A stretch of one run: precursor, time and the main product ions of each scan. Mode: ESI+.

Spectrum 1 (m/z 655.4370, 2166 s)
strong (>30%): 638.4090 599.3260 637.5601
medium (5-30%): 646.6580 581.4422 535.3109 579.5903 597.3703 355.2356 591.9515 312.3568 570.2492 497.9724 449.2310

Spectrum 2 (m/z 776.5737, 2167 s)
strong (>30%): 758.5674 183.9933 591.7087 717.4089
medium (5-30%): 759.5068 635.3654 733.5515 691.3580 714.2891 678.7296 716.3966 734.5911 602.5723 731.6195

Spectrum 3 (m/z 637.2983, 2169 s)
strong (>30%): 581.2354 525.1730
medium (5-30%): 184.0710 393.0815 637.2950 337.0190
weak (<5%): 185.0741

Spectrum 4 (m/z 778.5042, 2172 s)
strong (>30%): 760.5234 184.0004 719.5348 637.6381
medium (5-30%): 282.9733 693.6151 284.0634 735.6477 560.5372 761.4299 769.4708 758.5485 575.6660 658.4624

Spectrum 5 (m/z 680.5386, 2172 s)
strong (>30%): 262.2497
medium (5-30%): 250.2500 280.2602
weak (<5%): 518.4867

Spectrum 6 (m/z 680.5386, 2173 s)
strong (>30%): 500.4683 262.2017 518.5286
medium (5-30%): 502.5311 663.4963 482.4790

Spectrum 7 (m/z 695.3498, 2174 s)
strong (>30%): 677.7700 610.1226 597.5251 676.9814 637.5314 554.1762 559.4070 678.4362 632.2524 591.1713 672.6588
medium (5-30%): 184.1698 507.1403 607.4257

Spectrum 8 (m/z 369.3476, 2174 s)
strong (>30%): 327.0739 324.3222
medium (5-30%): 161.1304 175.1457 109.0999 149.0430 95.0846 149.1306 147.1150 243.2081 135.1150 123.1151 163.1459 203.1767

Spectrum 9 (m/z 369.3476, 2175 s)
strong (>30%): 327.1523 324.2867 351.2301 281.0170 243.1594 313.1758
medium (5-30%): 273.3138 233.2269 259.3138 203.1759 161.0873 189.1295 287.2825 328.0964

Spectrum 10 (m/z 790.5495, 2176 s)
strong (>30%): 184.0710
medium (5-30%): 185.0747 605.5322 186.0757
weak (<5%): 545.5897

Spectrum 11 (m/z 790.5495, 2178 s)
strong (>30%): 605.5463
medium (5-30%): 184.0719 772.5154 731.5587 773.5372 747.5486 649.6700 461.2885
weak (<5%): 591.5107 758.5332

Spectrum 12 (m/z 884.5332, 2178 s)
strong (>30%): 184.0711
medium (5-30%): 798.4968 283.0160 341.3006 185.0755 341.2457
weak (<5%): 285.2153

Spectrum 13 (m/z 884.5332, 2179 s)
strong (>30%): 625.5464
medium (5-30%): 341.2996 867.4807 825.6583 849.5200 798.6448 800.4469 842.7833 746.2379 829.3419 868.3910
weak (<5%): 426.0693 841.8383 758.2766

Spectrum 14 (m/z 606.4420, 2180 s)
strong (>30%): 184.0202 588.5126
medium (5-30%): 589.3969
weak (<5%): 265.2823

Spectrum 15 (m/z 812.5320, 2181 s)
strong (>30%): 725.6056 605.5967 207.9720 627.6443 714.6042
medium (5-30%): 753.5558 794.7323 645.6008 184.1141 795.5826 752.4626 756.3850 485.3616 768.4170

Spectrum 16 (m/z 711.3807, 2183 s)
strong (>30%): 653.3763
medium (5-30%): 693.5696 613.5931 523.1781 651.0342 667.5333 694.4830
weak (<5%): 549.0140 648.2861 435.2902 692.6519

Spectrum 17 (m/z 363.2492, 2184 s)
strong (>30%): 247.0684 99.0966
medium (5-30%): 148.9847 345.2508 265.1177 346.3433 195.1666 303.1989 305.1868

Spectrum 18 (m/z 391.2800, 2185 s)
strong (>30%): 279.0903 148.9754
medium (5-30%): 113.0529 261.0245 166.9547 71.0895

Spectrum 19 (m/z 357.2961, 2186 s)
strong (>30%): 316.8545 115.0377 267.9644
medium (5-30%): 326.8492 227.9225 287.0039 298.8420

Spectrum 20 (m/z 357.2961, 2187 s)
strong (>30%): 245.0909 114.9669
medium (5-30%): 339.1848 227.0586 132.9167 113.0888
weak (<5%): 340.3021 71.0502 348.7634

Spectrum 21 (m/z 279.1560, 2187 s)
strong (>30%): 149.0216
medium (5-30%): 261.2175 137.1303 109.1001 261.1758 243.2062 95.0842 123.1155 201.0433 147.1140 97.0637

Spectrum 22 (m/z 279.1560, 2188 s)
strong (>30%): 205.1142 261.1718
medium (5-30%): 149.0506 167.0570 251.2340 262.0898 219.2045 191.2134 233.1059
weak (<5%): 237.1570

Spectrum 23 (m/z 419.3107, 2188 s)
strong (>30%): 149.0215
medium (5-30%): 117.0682 109.0996 390.1734 260.2710 228.0372 140.8267 132.8734 123.0206 405.4396 325.7425
weak (<5%): 91.8674

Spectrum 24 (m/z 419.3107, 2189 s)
strong (>30%): 275.0953 293.0880 127.0483 401.3243
medium (5-30%): 402.2635 148.9602 85.1052 410.9406 297.0874 383.2962
weak (<5%): 167.0018 265.2848

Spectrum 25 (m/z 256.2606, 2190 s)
strong (>30%): 238.2292 239.2364
medium (5-30%): 220.2055 196.0810 221.2718 216.0207 202.1870 214.0910 137.0761 240.2068 198.0213 228.2298 170.1175 166.1010

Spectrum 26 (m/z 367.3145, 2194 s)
strong (>30%): 309.0029 349.2599 340.0385
medium (5-30%): 307.2471 331.3184 339.3720 350.1712 337.2223 117.0697
weak (<5%): 255.2615

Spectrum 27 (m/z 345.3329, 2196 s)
strong (>30%): 327.3076 93.0338
medium (5-30%): 287.0902 328.2496

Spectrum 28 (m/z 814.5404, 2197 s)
strong (>30%): 727.6395 796.5723 755.7285 207.9288 184.1258 716.6456 629.7084 778.9000 776.6482 729.8267
medium (5-30%): 607.6856 797.5276 754.4961 745.8131

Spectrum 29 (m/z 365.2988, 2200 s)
strong (>30%): 347.2477
medium (5-30%): 348.2649 305.1830 307.2469 329.2877 319.2678 277.1531 221.1375 249.2173
weak (<5%): 318.3346 308.2924 335.3365 323.1392

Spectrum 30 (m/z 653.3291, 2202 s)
strong (>30%): 447.1636 353.1831 391.1023 653.3283 117.0086 245.0905 383.1936
medium (5-30%): 323.1729 417.1535 189.0285 401.2041 241.0593 361.0920 211.0490

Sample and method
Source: Homo sapiens
Acquired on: LTQ Orbitrap Velos
Material: cultured lung cells, lipid extract
Time: 24 h
Strain: Calu-3
Method: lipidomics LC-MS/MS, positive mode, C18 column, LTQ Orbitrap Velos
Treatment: mock infection
Extract: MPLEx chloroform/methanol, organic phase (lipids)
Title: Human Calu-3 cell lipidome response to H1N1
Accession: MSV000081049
